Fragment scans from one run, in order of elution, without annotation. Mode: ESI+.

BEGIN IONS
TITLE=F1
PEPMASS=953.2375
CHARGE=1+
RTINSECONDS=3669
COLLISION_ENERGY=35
271.2720 27
272.8481 34
309.2260 28
395.1271 38
435.0403 56
463.5093 33
473.4589 32
615.4361 26
724.4847 41
755.5201 32
773.1941 28
790.4123 100
917.5275 66
935.1978 66
END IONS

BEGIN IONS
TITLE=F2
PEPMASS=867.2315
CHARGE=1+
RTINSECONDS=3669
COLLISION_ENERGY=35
365.3832 33
437.2368 70
496.2964 26
566.6159 25
649.3738 21
680.3721 27
684.2064 28
703.7700 41
706.7003 44
729.9129 30
734.3041 23
824.6049 100
842.2784 63
849.9238 73
END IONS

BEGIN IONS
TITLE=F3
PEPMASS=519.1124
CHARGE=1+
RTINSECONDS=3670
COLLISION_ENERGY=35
271.0833 100
433.1475 22
475.0705 4
501.2228 3
END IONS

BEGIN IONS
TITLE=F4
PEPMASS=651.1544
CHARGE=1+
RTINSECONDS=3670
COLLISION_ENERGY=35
271.0749 100
272.0814 81
434.1611 6
519.1276 31
520.1042 86
566.1005 8
END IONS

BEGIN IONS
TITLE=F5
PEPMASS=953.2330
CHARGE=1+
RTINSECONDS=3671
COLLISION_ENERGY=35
292.7741 41
311.1303 33
395.1365 97
405.1579 52
416.3980 55
571.3822 33
588.9385 52
607.4586 51
705.4146 51
773.5921 62
849.0910 99
867.2718 33
909.1613 67
935.3005 100
END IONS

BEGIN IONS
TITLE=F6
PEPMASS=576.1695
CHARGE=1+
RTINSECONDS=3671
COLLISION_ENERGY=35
271.1943 10
395.0364 100
413.3959 11
429.5110 10
430.7169 13
494.1799 69
494.9355 96
515.3967 11
532.2552 17
533.2504 12
535.7108 13
545.4700 11
557.4805 18
558.4495 49
END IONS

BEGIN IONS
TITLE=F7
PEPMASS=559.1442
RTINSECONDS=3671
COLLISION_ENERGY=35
251.2016 16
310.1922 11
311.0862 9
327.1343 8
399.0823 9
413.0325 11
469.2788 11
476.2985 11
478.3300 100
501.2925 9
505.2556 11
523.1407 32
540.4145 16
541.3364 35
END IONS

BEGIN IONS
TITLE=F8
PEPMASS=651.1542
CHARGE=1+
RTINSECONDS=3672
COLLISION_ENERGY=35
271.0779 100
272.0599 93
433.0104 4
434.1495 5
476.0091 4
519.1179 33
520.1911 97
565.2445 3
566.1074 8
634.2143 5
END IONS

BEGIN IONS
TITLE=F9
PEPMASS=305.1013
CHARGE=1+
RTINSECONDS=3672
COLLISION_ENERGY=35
203.0285 100
END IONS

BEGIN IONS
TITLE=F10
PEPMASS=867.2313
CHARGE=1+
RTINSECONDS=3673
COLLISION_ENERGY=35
271.9116 100
336.1980 54
403.4334 18
407.4172 35
560.9310 36
578.3129 27
627.0181 25
661.2971 24
669.5557 27
685.8774 54
706.1904 41
712.5039 30
849.7435 45
850.6432 19
END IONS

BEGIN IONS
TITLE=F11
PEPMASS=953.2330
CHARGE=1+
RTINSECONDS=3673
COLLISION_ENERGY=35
273.0954 44
409.0063 37
419.2217 38
421.3386 40
491.1118 32
529.2336 34
643.1267 46
683.2386 48
735.8846 54
759.4651 44
877.4898 33
908.8727 51
934.5889 100
935.4150 38
END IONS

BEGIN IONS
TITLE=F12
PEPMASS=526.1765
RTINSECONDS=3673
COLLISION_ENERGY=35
271.0938 60
276.3442 71
352.9974 43
371.2954 37
407.1670 75
437.1418 32
461.9351 37
464.1953 45
466.2124 40
467.3308 56
494.3199 34
496.4189 32
507.5197 100
508.3839 80
END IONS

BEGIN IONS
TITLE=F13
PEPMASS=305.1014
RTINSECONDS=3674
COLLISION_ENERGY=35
202.9938 100
END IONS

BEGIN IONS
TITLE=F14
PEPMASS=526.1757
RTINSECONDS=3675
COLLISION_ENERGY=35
282.2202 31
353.9442 23
389.3904 29
397.2084 25
436.4250 62
438.3271 26
465.3871 26
482.3120 26
492.2602 33
498.3478 40
499.9457 25
507.4389 100
508.4085 58
509.1336 25
END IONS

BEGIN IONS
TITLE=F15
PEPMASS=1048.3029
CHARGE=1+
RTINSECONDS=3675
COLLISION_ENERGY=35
725.4250 32
761.3496 24
822.7170 28
857.2429 20
887.2008 45
903.7087 23
1012.2151 36
1030.2512 100
1030.9449 12
END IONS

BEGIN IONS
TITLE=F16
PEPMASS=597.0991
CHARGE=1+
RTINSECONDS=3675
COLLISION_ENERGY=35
303.1123 12
389.0553 16
433.0446 100
451.2203 8
463.3566 10
464.9390 11
507.2177 12
508.5229 7
525.1544 7
553.0500 60
553.7231 11
561.3588 7
578.3412 21
579.4424 27
END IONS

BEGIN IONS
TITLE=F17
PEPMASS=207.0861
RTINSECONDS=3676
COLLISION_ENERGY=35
88.9548 24
111.0197 6
128.9904 23
132.9987 48
145.0347 34
146.9423 27
151.0007 100
165.0502 5
176.0659 18
177.0714 8
178.9994 7
189.0741 88
190.9922 5
192.0269 5
END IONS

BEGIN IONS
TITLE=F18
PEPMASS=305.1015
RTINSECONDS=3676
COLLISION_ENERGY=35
203.0027 100
END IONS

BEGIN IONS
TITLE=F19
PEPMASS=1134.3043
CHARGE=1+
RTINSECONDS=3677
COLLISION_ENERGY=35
473.1246 30
586.3663 100
603.0928 22
604.4937 40
632.6024 66
634.5409 49
671.1064 28
716.0717 54
823.3768 28
837.2842 90
846.2623 59
961.3354 38
972.2347 88
1116.5413 42
END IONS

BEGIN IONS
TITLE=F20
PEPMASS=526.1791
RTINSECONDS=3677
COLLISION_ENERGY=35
261.2894 26
337.6883 23
354.0975 40
380.1006 50
396.9503 100
402.4158 54
466.5132 44
468.2522 63
475.0779 29
491.0703 32
494.4715 38
508.1996 91
509.6564 23
513.8453 32
END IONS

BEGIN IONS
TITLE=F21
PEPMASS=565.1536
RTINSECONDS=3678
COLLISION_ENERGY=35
271.1476 100
403.1268 4
433.1338 41
END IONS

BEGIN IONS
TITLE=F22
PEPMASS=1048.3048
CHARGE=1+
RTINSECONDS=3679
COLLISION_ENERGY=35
723.4922 15
858.5197 44
886.4390 87
939.0880 19
980.7025 50
1003.7186 38
1018.0225 39
1029.4252 100
1030.1062 27
END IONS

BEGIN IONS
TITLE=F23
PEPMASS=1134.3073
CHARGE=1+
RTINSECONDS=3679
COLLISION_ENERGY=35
516.4169 16
571.4866 37
599.2584 23
603.4232 39
630.9067 100
632.1173 37
697.2473 25
742.4190 37
972.0380 14
1005.5259 17
1047.6639 78
1079.6125 42
1097.2825 43
END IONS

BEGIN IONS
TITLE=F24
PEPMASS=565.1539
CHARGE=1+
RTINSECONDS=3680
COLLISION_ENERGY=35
271.0771 100
433.0752 45
END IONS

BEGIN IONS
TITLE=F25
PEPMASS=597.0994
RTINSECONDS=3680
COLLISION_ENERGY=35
389.2158 29
417.3411 9
433.0093 100
434.8639 15
465.0572 11
511.0065 9
515.0735 10
539.3099 8
553.1794 93
561.2659 12
562.5995 10
578.6432 16
579.3619 32
583.2374 11
END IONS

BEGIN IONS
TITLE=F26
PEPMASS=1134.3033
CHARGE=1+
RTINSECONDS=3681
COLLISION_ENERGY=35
507.2500 65
541.0596 46
631.9725 99
633.3049 35
634.1841 100
962.7354 81
972.7263 57
1089.6353 42
END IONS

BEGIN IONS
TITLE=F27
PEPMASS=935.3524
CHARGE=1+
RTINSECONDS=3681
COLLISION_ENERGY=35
271.1410 45
433.0245 8
501.1434 4
519.1761 100
669.3232 8
687.2106 7
917.3757 17
END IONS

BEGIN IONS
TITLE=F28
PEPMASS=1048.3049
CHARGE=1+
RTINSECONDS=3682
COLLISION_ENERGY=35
721.3425 43
757.1275 21
866.1630 30
867.5325 49
876.8864 21
886.6188 53
887.4243 16
958.3301 21
1002.4762 55
1003.5179 100
1011.2268 28
1029.1226 63
1029.9185 25
END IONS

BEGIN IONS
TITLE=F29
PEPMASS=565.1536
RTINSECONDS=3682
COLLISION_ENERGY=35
271.0640 100
403.2202 4
433.1025 44
END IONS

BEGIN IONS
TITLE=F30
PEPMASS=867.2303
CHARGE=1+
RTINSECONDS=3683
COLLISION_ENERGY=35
435.2624 100
604.9734 24
619.1785 95
648.4211 24
663.2040 74
668.9241 26
703.1590 75
729.5228 80
803.1514 31
805.2877 62
823.3907 34
835.9398 29
848.8497 27
849.6562 44
END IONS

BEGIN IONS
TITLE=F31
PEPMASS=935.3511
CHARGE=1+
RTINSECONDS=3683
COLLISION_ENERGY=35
271.0803 51
433.0511 9
519.0717 100
669.2902 4
687.3920 11
917.2405 23
END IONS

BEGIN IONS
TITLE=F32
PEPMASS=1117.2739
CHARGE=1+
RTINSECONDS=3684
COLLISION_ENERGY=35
548.9795 39
584.9426 52
618.1267 100
630.5450 33
879.4474 48
923.4983 23
926.6169 31
942.1182 40
988.4121 32
1001.4169 84
1058.3376 40
1081.9447 73
1099.5311 81
1100.2084 46
END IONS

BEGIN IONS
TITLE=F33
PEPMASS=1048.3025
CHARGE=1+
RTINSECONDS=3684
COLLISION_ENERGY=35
301.1493 33
737.5599 19
738.4261 100
823.4667 27
829.8667 27
850.2483 41
853.2762 72
867.1010 31
874.1068 42
884.2146 34
884.8765 26
918.3837 34
928.5413 22
1029.5427 67
END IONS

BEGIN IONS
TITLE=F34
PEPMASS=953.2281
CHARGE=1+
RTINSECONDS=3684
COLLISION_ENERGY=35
362.9081 20
376.8921 33
395.3097 19
467.3458 21
519.2398 30
643.4883 26
665.2670 18
691.3432 41
790.4156 14
791.3055 52
792.2607 18
849.4648 21
918.2437 48
936.5505 100
END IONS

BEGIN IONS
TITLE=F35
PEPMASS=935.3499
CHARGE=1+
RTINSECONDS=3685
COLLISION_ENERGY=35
271.1425 43
433.1539 7
519.1166 100
669.2189 11
687.2296 7
917.3316 18
END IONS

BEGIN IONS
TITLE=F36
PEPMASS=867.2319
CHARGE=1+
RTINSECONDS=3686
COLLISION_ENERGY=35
271.0110 100
329.2349 45
340.3330 46
487.4625 86
518.2394 89
541.3893 88
549.3378 45
618.2151 45
627.2440 43
705.3116 34
732.4395 35
820.6833 78
823.3395 100
849.5489 36
END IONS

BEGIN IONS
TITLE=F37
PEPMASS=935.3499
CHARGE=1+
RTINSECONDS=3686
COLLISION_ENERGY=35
271.0438 61
272.0840 30
432.9585 6
434.0291 8
475.1148 5
519.1623 99
520.1318 100
669.5739 4
670.4503 5
687.2036 3
688.3994 10
875.1767 3
911.1270 6
918.2884 40
END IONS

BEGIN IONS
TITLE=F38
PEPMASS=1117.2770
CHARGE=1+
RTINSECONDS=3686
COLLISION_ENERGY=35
432.3909 15
560.1214 71
600.5076 32
617.1203 47
618.2494 29
650.3700 34
879.5609 32
901.0345 100
942.5662 78
954.7954 22
955.8364 51
1100.3948 20
END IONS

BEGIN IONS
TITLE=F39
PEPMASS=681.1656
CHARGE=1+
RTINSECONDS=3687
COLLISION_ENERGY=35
286.0657 9
301.0601 100
463.1424 3
549.1273 53
595.1169 6
662.3149 3
663.2534 4
END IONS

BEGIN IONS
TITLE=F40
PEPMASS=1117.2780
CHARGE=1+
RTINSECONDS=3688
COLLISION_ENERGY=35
555.5024 7
592.1863 12
617.2688 26
630.7119 31
696.4418 11
705.1030 100
746.1231 11
783.1097 4
807.0153 6
831.3928 14
918.5106 5
955.3629 11
1085.2800 4
1098.4906 33
END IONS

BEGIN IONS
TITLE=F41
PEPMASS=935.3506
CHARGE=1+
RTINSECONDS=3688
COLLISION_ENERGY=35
271.1190 51
272.1424 33
432.9586 6
434.1642 6
519.0981 88
520.1803 100
652.2360 4
670.0912 10
688.0124 12
850.1856 3
900.1900 6
918.2785 46
END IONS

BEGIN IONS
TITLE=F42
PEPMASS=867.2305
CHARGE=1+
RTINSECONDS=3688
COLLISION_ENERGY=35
315.3231 21
389.1117 14
405.0903 26
425.8971 27
519.1684 35
557.3868 17
567.9250 17
573.2562 18
619.1115 26
641.4023 31
703.4832 27
704.4568 38
789.6483 16
849.4673 100
END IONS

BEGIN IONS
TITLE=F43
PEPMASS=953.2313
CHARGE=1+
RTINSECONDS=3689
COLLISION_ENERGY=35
304.8486 26
395.0499 73
396.1285 28
420.4297 23
560.3439 26
670.4472 48
692.5854 82
774.2621 36
792.1289 100
792.8031 23
817.1658 50
894.9235 48
909.3692 32
936.5444 24
END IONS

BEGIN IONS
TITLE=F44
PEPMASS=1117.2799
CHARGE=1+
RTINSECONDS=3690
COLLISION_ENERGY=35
505.2618 18
549.3156 27
592.8937 19
599.1665 35
614.2808 19
617.0559 100
782.2546 12
808.2510 13
871.0917 15
877.1783 16
919.7554 11
953.7559 43
987.4167 14
1099.8300 15
END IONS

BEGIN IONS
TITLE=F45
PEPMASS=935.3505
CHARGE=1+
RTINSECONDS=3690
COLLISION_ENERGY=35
271.0744 80
272.0842 37
313.1601 4
314.1577 3
432.9358 10
434.2017 4
519.1177 90
520.1069 100
612.4750 4
670.0030 8
687.4542 5
688.3265 6
918.1311 33
END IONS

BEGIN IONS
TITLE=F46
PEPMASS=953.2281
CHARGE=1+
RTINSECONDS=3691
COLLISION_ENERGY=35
329.3300 25
514.1315 21
586.4819 23
653.5525 24
684.8983 25
688.0621 54
692.4361 56
777.3892 21
785.4265 22
792.2745 100
832.9545 25
910.3997 51
918.5326 28
935.9581 62
END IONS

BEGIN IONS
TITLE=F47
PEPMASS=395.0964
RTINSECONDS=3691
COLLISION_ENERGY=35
118.9454 5
147.0292 100
165.0421 3
231.0397 18
291.1168 10
377.1713 28
END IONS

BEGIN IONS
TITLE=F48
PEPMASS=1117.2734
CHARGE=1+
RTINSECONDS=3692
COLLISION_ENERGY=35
448.9092 39
500.1747 24
585.3092 13
617.1431 100
649.0687 19
682.4292 31
695.8735 45
706.1048 27
750.5797 14
805.9364 18
934.4977 28
1073.5664 51
1085.0193 18
1099.4775 14
END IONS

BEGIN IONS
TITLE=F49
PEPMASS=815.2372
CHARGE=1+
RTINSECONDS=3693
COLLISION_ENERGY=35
519.0707 5
651.1090 100
796.7006 5
797.3025 7
END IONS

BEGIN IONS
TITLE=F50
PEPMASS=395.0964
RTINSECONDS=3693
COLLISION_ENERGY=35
119.0036 5
147.0536 100
164.8896 4
231.0824 27
273.0106 5
291.0035 14
377.2934 26
END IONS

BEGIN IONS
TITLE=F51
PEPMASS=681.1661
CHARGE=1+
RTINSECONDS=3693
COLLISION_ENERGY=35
258.0680 5
286.1385 9
301.0731 100
463.0712 6
505.0946 5
549.1055 45
595.1841 7
END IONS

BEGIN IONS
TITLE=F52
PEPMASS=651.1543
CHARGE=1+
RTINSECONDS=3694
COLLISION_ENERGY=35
271.0522 100
433.0815 5
519.0943 60
565.0685 6
END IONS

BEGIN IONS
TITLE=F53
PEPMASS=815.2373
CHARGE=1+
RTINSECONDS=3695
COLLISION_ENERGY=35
271.1086 3
519.1910 6
651.1990 100
797.1964 9
END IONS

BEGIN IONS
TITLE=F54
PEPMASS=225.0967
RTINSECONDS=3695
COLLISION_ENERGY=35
104.9453 8
146.9527 9
165.0424 12
167.0772 8
179.0040 14
181.0383 10
183.1921 8
183.9886 38
189.0313 17
197.1518 10
207.0958 100
208.1223 30
208.9871 60
210.9788 9
END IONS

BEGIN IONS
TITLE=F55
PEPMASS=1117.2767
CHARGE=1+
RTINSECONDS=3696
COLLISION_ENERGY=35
432.1958 33
433.4026 100
513.4420 20
618.2898 95
735.0680 26
775.4933 24
918.2604 64
937.1309 47
955.6829 43
1021.3145 22
1057.5781 31
1058.5942 53
1068.4961 23
1099.8726 25
END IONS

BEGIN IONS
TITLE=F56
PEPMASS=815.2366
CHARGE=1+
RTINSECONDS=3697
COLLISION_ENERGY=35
271.0727 5
519.1923 4
651.0931 100
797.1245 14
END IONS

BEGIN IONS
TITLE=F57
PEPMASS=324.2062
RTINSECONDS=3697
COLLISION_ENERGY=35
268.1321 100
END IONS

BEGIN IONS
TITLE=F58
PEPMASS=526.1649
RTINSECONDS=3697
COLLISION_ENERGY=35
296.2394 19
361.9647 15
380.1124 27
397.3384 36
463.9147 25
466.2282 17
467.5286 50
468.2311 16
481.3668 15
482.3039 48
490.4219 27
494.2802 33
508.4028 100
509.3455 35
END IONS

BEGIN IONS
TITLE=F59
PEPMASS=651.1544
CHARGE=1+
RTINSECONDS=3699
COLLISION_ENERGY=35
271.0742 100
433.1070 5
475.2278 3
519.0522 60
565.0679 6
END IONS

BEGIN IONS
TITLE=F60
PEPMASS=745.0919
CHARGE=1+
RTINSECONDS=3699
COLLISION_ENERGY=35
571.8582 4
664.0112 4
673.9847 8
703.8578 100
721.2408 9
721.9158 9
726.2673 5
END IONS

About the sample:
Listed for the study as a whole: Petroselinum crispum, blank sample
Mass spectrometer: LTQ-FT (Thermo Fisher Scientific)
Sample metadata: treatment: greenhouse grown; cultivar: Paramount; organism: Petroselinum crispum
Dataset: LC-MS analysis of parsley
